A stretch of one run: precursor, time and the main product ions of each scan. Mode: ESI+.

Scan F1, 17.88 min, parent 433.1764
433.173 (100), 368.869 (9), 271.068 (7), 290.895 (6), 420.808 (6), 149.059 (6), 431.049 (6), 173.070 (5), 259.717 (5), 241.067 (5), 279.046 (5), 145.882 (5), 177.052 (5), 105.079 (5), 158.044 (5), 182.054 (5), 155.978 (5), 228.061 (5), 364.843 (5), 406.172 (5), 118.085 (5), 155.109 (5), 161.051 (5), 151.086 (5), 207.139 (5), 282.031 (5), 280.980 (5), 309.942 (5), 323.087 (5), 361.795 (5), 367.305 (5), 145.031 (5), 400.002 (5), 406.853 (5), 224.066 (4), 428.818 (4)

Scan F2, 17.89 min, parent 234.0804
198.933 (100), 216.943 (97), 212.968 (57), 176.900 (51), 158.081 (45), 192.919 (45), 200.948 (44), 103.018 (43), 219.938 (41), 154.958 (41), 132.158 (40), 208.952 (40), 124.053 (39), 158.955 (39), 159.065 (39), 182.932 (39), 191.939 (38), 209.937 (38), 100.074 (37), 162.128 (37), 194.949 (37), 200.920 (37), 204.932 (37), 154.995 (36), 147.045 (35), 131.054 (34), 199.016 (34), 179.076 (34), 217.948 (34), 232.146 (34), 214.914 (33), 227.020 (33), 116.949 (32), 138.964 (32), 159.930 (31), 221.089 (31)

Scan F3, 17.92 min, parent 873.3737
463.184 (100), 433.170 (36), 464.187 (14), 873.364 (11), 93.991 (8), 334.093 (7), 788.159 (7), 475.149 (7), 812.710 (6), 458.478 (6), 459.322 (6), 492.576 (6), 723.728 (6), 327.049 (6), 727.918 (6), 272.070 (5), 338.108 (5), 701.224 (5), 814.366 (5), 129.918 (5), 460.179 (5), 694.577 (5), 459.006 (5), 462.212 (5), 870.382 (5), 179.108 (5), 271.064 (5), 356.232 (5), 397.254 (5), 597.259 (5), 293.846 (5), 443.849 (5), 465.186 (5), 376.325 (5), 435.178 (5), 598.110 (5)

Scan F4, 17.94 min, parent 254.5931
234.952 (100), 234.076 (40), 216.939 (34), 198.926 (24), 243.087 (21), 230.929 (15), 212.917 (14), 235.950 (14), 217.944 (14), 252.960 (13), 225.066 (12), 221.918 (10), 232.928 (10), 147.043 (10), 211.022 (10), 235.098 (9), 236.105 (9), 248.949 (9), 236.075 (9), 236.949 (9), 251.091 (8), 156.970 (8), 191.010 (8), 203.914 (8), 136.021 (8), 176.898 (8), 219.004 (8), 232.091 (8), 241.095 (8), 167.035 (7), 218.935 (7), 226.068 (7), 95.086 (7), 240.937 (7), 252.092 (7), 141.021 (7)

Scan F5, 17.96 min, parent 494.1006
271.058 (100), 485.158 (67), 467.149 (60), 293.042 (49), 345.025 (36), 161.028 (35), 363.040 (33), 467.237 (33), 477.147 (33), 184.066 (31), 271.018 (30), 389.970 (29), 470.519 (29), 340.141 (28), 103.081 (28), 272.061 (28), 434.686 (28), 486.073 (28), 364.038 (27), 263.013 (27), 352.033 (27), 480.795 (27), 384.120 (26), 145.026 (26), 198.091 (25), 152.984 (25), 187.054 (25), 220.020 (24), 119.053 (24), 127.044 (24), 252.875 (24), 435.101 (24), 289.058 (23), 327.931 (23), 344.911 (23), 388.036 (23)

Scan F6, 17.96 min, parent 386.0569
346.899 (100), 363.052 (62), 127.039 (55), 260.962 (53), 350.877 (53), 283.898 (50), 317.353 (50), 222.191 (48), 302.989 (48), 383.144 (48), 175.059 (47), 272.060 (46), 329.905 (46), 365.143 (46), 321.997 (45), 191.042 (44), 271.077 (44), 207.090 (43), 279.871 (41), 217.047 (41), 110.973 (40), 124.077 (40), 255.046 (40), 316.882 (40), 291.896 (39), 378.164 (39), 229.101 (38), 299.895 (38), 300.901 (38), 367.884 (38), 149.085 (37), 185.001 (37), 341.248 (36), 355.032 (36), 360.241 (36), 207.062 (35)

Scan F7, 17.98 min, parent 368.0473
145.026 (100), 177.052 (74), 241.023 (70), 270.140 (65), 240.089 (64), 312.858 (60), 358.070 (60), 329.106 (58), 295.071 (56), 147.118 (55), 293.219 (55), 308.997 (55), 351.156 (55), 95.086 (54), 281.897 (54), 333.196 (54), 351.820 (54), 171.100 (53), 159.000 (52), 363.036 (49), 142.119 (48), 177.072 (48), 234.129 (48), 247.029 (48), 325.989 (48), 327.121 (48), 339.151 (48), 192.066 (47), 147.043 (46), 207.099 (46), 305.883 (46), 330.063 (46), 337.070 (46), 345.032 (46), 346.946 (46), 350.180 (46)

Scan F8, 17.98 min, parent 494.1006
271.061 (100), 485.157 (80), 363.045 (54), 309.006 (46), 467.147 (42), 293.042 (41), 445.174 (40), 442.067 (38), 426.847 (36), 187.060 (34), 327.010 (34), 368.888 (33), 345.029 (33), 414.904 (32), 95.088 (32), 310.920 (31), 298.116 (30), 462.409 (30), 247.032 (29), 474.947 (28), 272.060 (28), 294.052 (28), 442.107 (28), 250.197 (27), 392.062 (27), 175.009 (27), 369.878 (27), 437.178 (27), 446.053 (27), 468.151 (27), 479.819 (27), 370.889 (26), 417.026 (26), 381.008 (25), 450.823 (25), 468.829 (25)

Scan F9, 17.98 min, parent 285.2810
285.280 (100), 234.077 (61), 266.039 (59), 269.922 (58), 251.079 (45), 247.120 (45), 211.007 (38), 217.086 (35), 229.155 (34), 209.087 (33), 179.980 (32), 156.998 (31), 109.026 (30), 224.897 (30), 269.076 (30), 257.067 (29), 202.018 (28), 252.094 (28), 278.926 (28), 241.014 (28), 171.079 (27), 225.076 (27), 273.953 (27), 200.999 (26), 216.910 (26), 268.916 (26), 172.989 (26), 91.053 (25), 187.058 (25), 227.017 (25), 239.941 (25), 148.055 (24), 211.085 (24), 217.006 (24), 228.037 (24), 235.011 (24)

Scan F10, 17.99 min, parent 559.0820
345.024 (100), 310.012 (55), 549.095 (52), 309.007 (51), 271.061 (49), 531.074 (46), 181.050 (42), 363.030 (42), 433.174 (39), 177.056 (39), 281.056 (34), 369.064 (34), 441.212 (32), 390.182 (31), 511.016 (31), 146.094 (31), 378.052 (31), 465.657 (31), 357.886 (30), 460.905 (30), 447.174 (29), 456.449 (29), 285.089 (28), 462.798 (28), 481.131 (28), 168.077 (27), 163.148 (27), 407.451 (27), 268.134 (26), 557.245 (26), 522.587 (26), 535.229 (26), 147.040 (25), 203.023 (25), 219.024 (25), 451.128 (25)

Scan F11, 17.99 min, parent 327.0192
271.062 (100), 272.058 (49), 285.269 (48), 305.987 (40), 298.096 (39), 137.136 (38), 284.988 (38), 287.127 (38), 239.039 (36), 232.028 (35), 241.944 (35), 258.117 (35), 238.956 (34), 195.032 (33), 262.037 (33), 263.911 (33), 320.992 (33), 138.987 (32), 251.166 (32), 215.071 (32), 218.903 (32), 124.075 (31), 203.009 (31), 249.087 (31), 303.297 (31), 221.157 (30), 230.984 (30), 268.278 (30), 291.071 (30), 305.918 (30), 302.986 (29), 138.037 (29), 187.907 (29), 195.054 (29), 303.990 (29), 280.007 (28)

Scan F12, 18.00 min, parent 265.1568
234.077 (100), 243.086 (77), 225.073 (59), 147.044 (56), 145.028 (39), 200.985 (33), 230.935 (17), 198.994 (16), 252.009 (16), 157.995 (16), 210.837 (16), 235.081 (16), 145.053 (16), 173.950 (15), 188.969 (14), 148.049 (14), 178.991 (14), 147.067 (14), 210.144 (14), 92.054 (13), 234.147 (13), 242.059 (13), 252.087 (13), 149.061 (13), 198.088 (13), 248.137 (13), 244.028 (13), 117.067 (13), 240.934 (13), 202.007 (12), 254.015 (12), 177.051 (12), 202.995 (12), 237.010 (12), 218.995 (12), 225.105 (12)

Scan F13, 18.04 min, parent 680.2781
460.180 (100), 445.167 (57), 680.270 (57), 460.677 (48), 630.250 (29), 461.166 (27), 463.182 (27), 447.156 (26), 677.790 (26), 151.047 (25), 467.813 (25), 197.034 (24), 259.041 (24), 411.165 (23), 497.157 (23), 622.430 (23), 642.719 (22), 460.126 (22), 488.673 (22), 617.749 (22), 677.337 (22), 326.326 (22), 630.289 (22), 564.214 (21), 177.067 (21), 179.073 (21), 445.673 (21), 516.160 (21), 558.173 (21), 159.120 (20), 510.926 (20), 332.068 (20), 463.033 (20), 363.969 (19), 423.104 (19), 618.303 (19)

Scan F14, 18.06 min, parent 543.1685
515.173 (100), 525.157 (91), 178.061 (83), 507.993 (80), 463.182 (76), 427.126 (72), 460.175 (59), 464.145 (53), 200.075 (52), 428.859 (52), 497.120 (50), 498.996 (49), 534.162 (49), 497.174 (48), 444.146 (48), 509.998 (48), 461.088 (47), 458.946 (46), 314.872 (45), 453.521 (45), 530.459 (45), 220.814 (44), 304.941 (44), 475.532 (44), 526.148 (44), 98.988 (44), 260.163 (44), 323.051 (43), 498.481 (41), 507.485 (41), 314.147 (40), 424.864 (40), 448.095 (40), 272.989 (40), 446.855 (39), 460.115 (39)

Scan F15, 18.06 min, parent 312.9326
294.919 (100), 258.899 (42), 296.913 (26), 184.069 (25), 212.921 (24), 241.100 (22), 267.926 (21), 269.926 (21), 209.919 (20), 236.148 (20), 249.068 (20), 124.079 (19), 174.055 (19), 215.071 (19), 283.050 (19), 276.196 (18), 301.899 (18), 141.077 (18), 145.026 (18), 171.016 (18), 277.067 (18), 282.850 (18), 223.120 (17), 294.136 (17), 225.969 (17), 273.130 (16), 284.102 (16), 289.901 (16), 294.954 (16), 308.902 (16), 268.887 (16), 248.892 (16), 276.040 (16), 287.923 (16), 289.062 (15), 271.250 (15)

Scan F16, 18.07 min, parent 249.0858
177.048 (100), 105.028 (87), 240.082 (82), 191.837 (80), 151.032 (77), 219.077 (76), 133.008 (75), 155.027 (75), 160.065 (75), 213.048 (75), 158.929 (72), 198.968 (72), 228.121 (72), 232.058 (72), 201.112 (71), 116.056 (68), 178.821 (68), 168.035 (67), 123.003 (65), 124.008 (63), 166.079 (63), 149.059 (62), 160.980 (62), 196.937 (62), 132.030 (61), 162.939 (61), 222.048 (61), 230.929 (61), 233.077 (61), 228.027 (60), 228.956 (60), 206.109 (58), 208.073 (58), 172.973 (57), 191.942 (57), 234.141 (57)

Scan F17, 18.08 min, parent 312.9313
294.917 (100), 276.906 (43), 258.895 (38), 312.929 (32), 136.875 (22), 276.047 (21), 237.200 (20), 291.067 (19), 293.100 (19), 295.095 (19), 276.932 (18), 258.085 (17), 278.912 (17), 279.937 (17), 224.864 (17), 251.907 (17), 295.987 (17), 303.058 (17), 257.082 (16), 177.059 (16), 178.055 (16), 260.079 (16), 260.914 (16), 269.905 (16), 240.091 (15), 295.911 (15), 224.918 (15), 127.037 (14), 231.918 (14), 243.062 (14), 269.931 (14), 290.182 (14), 253.159 (13), 239.094 (13), 246.901 (13), 255.882 (13)

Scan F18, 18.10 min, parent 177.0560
174.974 (100), 134.940 (83), 154.961 (54), 138.949 (50), 105.002 (47), 130.991 (41), 106.992 (41), 153.950 (38), 167.086 (35), 145.031 (35), 157.999 (35), 177.056 (34), 149.061 (33), 156.965 (32), 169.926 (31), 149.953 (30), 116.931 (29), 134.037 (28), 123.089 (27), 175.077 (27), 78.020 (26), 135.944 (26), 138.966 (25), 175.048 (25), 137.059 (24), 93.116 (23), 107.044 (23), 117.028 (20), 129.956 (17), 122.950 (16), 122.043 (11), 137.950 (9), 173.007 (8)

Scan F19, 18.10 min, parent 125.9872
81.809 (100)

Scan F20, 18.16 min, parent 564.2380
463.188 (100), 486.485 (38), 476.344 (32), 356.067 (32), 298.078 (31), 561.015 (31), 474.869 (29), 427.937 (27), 497.861 (27), 119.088 (26), 223.075 (26), 117.039 (26), 425.143 (26), 390.182 (25), 425.471 (25), 265.104 (24), 522.791 (24), 525.250 (24), 561.698 (24), 458.239 (24), 558.305 (23), 135.117 (23), 334.166 (23), 479.154 (22), 544.167 (22), 255.235 (22), 364.045 (22), 207.063 (21), 246.117 (21), 219.174 (21), 258.085 (21), 389.075 (21), 486.779 (21), 515.176 (21), 526.769 (21), 292.892 (20)

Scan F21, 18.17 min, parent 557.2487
476.717 (100), 151.037 (91), 543.919 (91), 506.185 (89), 464.858 (86), 490.049 (78), 162.031 (75), 533.757 (74), 491.726 (71), 540.579 (70), 366.123 (68), 508.290 (68), 555.179 (68), 315.092 (67), 409.119 (67), 479.953 (67), 498.739 (67), 188.062 (66), 310.267 (66), 491.094 (65), 554.790 (63), 425.110 (62), 507.748 (62), 536.131 (62), 174.112 (61), 209.156 (61), 357.144 (61), 383.157 (61), 425.073 (61), 464.348 (61), 222.229 (59), 286.107 (59), 395.828 (59), 485.117 (59), 498.164 (59), 540.275 (59)

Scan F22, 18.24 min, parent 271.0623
177.050 (100), 249.079 (81), 271.062 (65), 145.028 (62), 192.094 (60), 203.914 (57), 154.088 (56), 247.067 (56), 228.963 (52), 151.005 (51), 184.980 (51), 185.919 (51), 227.059 (51), 163.112 (50), 241.085 (50), 193.948 (50), 220.002 (49), 152.947 (48), 197.107 (48), 158.927 (46), 216.933 (46), 228.924 (46), 233.965 (46), 182.935 (45), 195.032 (45), 227.129 (45), 259.929 (45), 196.123 (44), 224.915 (44), 251.898 (44), 214.925 (42), 198.996 (41), 208.036 (41), 239.935 (41), 148.978 (40), 221.007 (40)

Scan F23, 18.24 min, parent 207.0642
184.968 (100), 183.002 (29), 189.079 (29), 166.962 (27), 186.079 (25), 167.073 (25), 177.056 (25), 165.063 (24), 192.971 (24), 182.029 (24), 138.964 (23), 167.019 (22), 192.038 (21), 175.124 (21), 156.978 (20), 175.011 (20), 205.194 (20), 168.090 (20), 180.944 (20), 193.945 (20), 188.975 (19), 97.988 (19), 153.122 (19), 166.046 (19), 95.051 (18), 151.042 (18), 183.977 (18), 176.047 (17), 155.035 (16), 182.981 (16), 158.990 (15), 115.998 (9), 174.131 (7), 177.030 (7), 190.918 (7), 183.948 (6)

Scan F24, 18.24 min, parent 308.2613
308.259 (100), 290.245 (72), 139.151 (35), 234.902 (34), 286.929 (33), 231.970 (32), 282.893 (32), 289.079 (31), 253.042 (31), 260.054 (31), 269.917 (31), 117.074 (29), 250.064 (29), 261.078 (29), 271.077 (29), 272.933 (29), 219.218 (28), 234.181 (28), 236.906 (28), 257.919 (28), 273.226 (28), 277.076 (28), 283.921 (28), 74.947 (26), 219.180 (26), 299.908 (26), 123.955 (26), 133.109 (26), 221.924 (26), 247.902 (26), 249.084 (26), 253.973 (26), 133.086 (25), 287.927 (25), 227.068 (25), 196.033 (24)

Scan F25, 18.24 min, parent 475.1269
271.060 (100), 450.228 (18), 339.118 (17), 147.067 (16), 446.308 (16), 207.150 (15), 197.057 (15), 398.115 (15), 439.877 (15), 445.782 (15), 151.044 (14), 416.904 (14), 187.064 (14), 202.075 (14), 309.052 (13), 425.074 (13), 446.492 (13), 238.811 (13), 145.036 (12), 329.388 (12), 368.166 (12), 396.874 (12), 255.220 (12), 352.959 (12), 415.216 (12), 205.069 (12), 350.865 (12), 415.828 (12), 459.279 (12), 254.091 (12), 265.098 (12), 310.909 (12), 315.877 (12), 401.172 (12), 204.079 (11), 448.847 (11)

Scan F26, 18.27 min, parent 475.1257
271.062 (100), 272.064 (38), 285.075 (23), 175.072 (22), 189.051 (21), 335.826 (20), 380.798 (20), 462.173 (20), 422.037 (19), 446.820 (19), 351.425 (19), 406.392 (19), 221.070 (18), 189.169 (18), 358.835 (18), 388.887 (18), 340.857 (18), 202.117 (17), 353.011 (17), 367.038 (17), 402.983 (17), 448.171 (17), 473.163 (17), 225.055 (17), 295.112 (17), 342.250 (17), 455.897 (17), 177.054 (16), 281.186 (16), 294.075 (16), 109.031 (16), 217.059 (16), 284.092 (16), 321.398 (16), 430.851 (16), 120.078 (15)

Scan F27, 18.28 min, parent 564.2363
433.139 (100), 561.218 (82), 380.360 (81), 373.079 (74), 312.099 (69), 409.083 (67), 177.051 (65), 496.805 (65), 265.091 (64), 303.047 (64), 538.907 (64), 129.047 (63), 513.843 (63), 201.120 (62), 492.514 (62), 498.202 (62), 539.208 (62), 229.146 (61), 322.883 (61), 507.031 (61), 408.865 (60), 310.103 (58), 95.086 (57), 316.139 (57), 475.307 (57), 490.191 (57), 500.126 (57), 556.211 (57), 191.138 (56), 252.751 (56), 379.193 (56), 209.093 (55), 217.027 (55), 243.016 (55), 347.131 (55), 446.883 (55)

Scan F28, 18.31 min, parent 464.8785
463.185 (100), 437.527 (36), 394.827 (36), 435.840 (31), 426.699 (31), 290.870 (30), 377.035 (30), 338.031 (27), 410.121 (27), 367.011 (26), 359.886 (26), 167.073 (25), 235.052 (25), 377.166 (25), 444.272 (25), 187.144 (24), 401.176 (24), 229.050 (23), 271.057 (23), 292.222 (23), 327.877 (23), 387.264 (23), 388.353 (23), 448.141 (23), 369.885 (23), 248.196 (22), 429.862 (22), 203.996 (22), 307.168 (22), 318.864 (22), 403.169 (22), 364.671 (21), 376.170 (21), 415.861 (21), 437.184 (21), 205.012 (21)

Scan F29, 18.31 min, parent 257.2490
257.250 (100), 234.946 (96), 255.065 (73), 216.938 (49), 236.949 (40), 226.936 (38), 207.950 (32), 197.054 (31), 149.114 (28), 227.082 (28), 186.921 (28), 193.920 (27), 226.062 (27), 165.066 (25), 137.020 (24), 216.971 (24), 137.064 (23), 187.981 (23), 152.954 (23), 157.956 (22), 230.932 (22), 253.950 (22), 123.115 (22), 134.939 (21), 198.931 (21), 201.185 (21), 218.918 (21), 228.043 (20), 254.970 (20), 192.938 (20), 254.950 (20), 215.229 (19), 232.928 (19), 149.134 (18), 158.925 (18), 98.106 (18)

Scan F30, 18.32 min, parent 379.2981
379.299 (100), 271.086 (35), 340.064 (35), 305.330 (34), 369.867 (34), 180.038 (33), 327.160 (32), 267.099 (32), 331.883 (31), 133.035 (30), 200.036 (30), 295.212 (30), 315.767 (30), 182.021 (30), 317.091 (29), 370.877 (29), 205.756 (29), 231.791 (29), 335.939 (29), 349.113 (28), 377.270 (28), 218.112 (27), 243.900 (27), 272.996 (27), 329.897 (27), 322.283 (27), 347.198 (27), 177.162 (26), 221.131 (26), 269.096 (26), 303.976 (26), 332.350 (26), 346.028 (26), 231.029 (25), 350.876 (25), 360.858 (25)

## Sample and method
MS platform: maXis
Run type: medium control
Dose: 8 mg per 100 uL
Material: plant feed
Title: Autism MIA mouse model 20140808
Keywords: proteomics
Accession: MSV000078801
